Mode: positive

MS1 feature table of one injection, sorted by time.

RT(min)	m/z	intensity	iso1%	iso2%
14.93	528.559	7.4e0	-	-
14.93	248.876	6.1e0	-	-
14.94	539.526	1.3e1	-	-
14.95	241.887	3.2e1	-	-
14.95	581.593	1.4e1	-	-
14.95	484.483	1.3e1	-	-
14.96	594.590	2.6e1	-	-
14.96	534.512	2.6e1	-	-
14.96	482.473	2.2e1	-	-
14.96	137.973	1.7e1	-	-
14.96	509.507	1.5e1	-	-
14.96	633.634	1.0e1	-	-
14.96	549.528	1.0e1	-	-
14.96	675.664	7.1e0	-	-
14.97	554.562	2.4e1	-	-
14.97	566.575	2.2e1	-	-
14.97	354.929	7.8e0	-	-
14.98	149.950	7.8e0	-	-
14.98	494.475	2.0e1	-	-
14.99	496.489	2.3e1	-	-
14.99	646.635	1.8e1	-	-
14.99	125.975	1.2e1	-	-
14.99	595.589	1.0e1	-	-
14.99	504.477	1.0e1	-	-
14.99	300.880	9.1e0	-	-
14.99	698.656	6.1e0	-	-
15.00	592.581	2.6e1	-	-
15.00	117.963	2.2e1	-	-
15.01	523.500	1.8e1	-	-
15.01	102.086	1.0e1	-	-
15.02	137.970	2.1e1	-	-
15.02	634.635	1.8e1	-	-
15.02	282.281	1.3e1	-	-
15.03	602.573	1.6e1	-	-
15.03	183.969	1.4e1	-	-
15.03	508.489	2.8e1	-	-
15.03	593.588	1.3e1	-	-
15.03	621.626	1.3e1	-	-
15.03	530.461	1.1e1	-	-
15.03	623.623	7.4e0	-	-
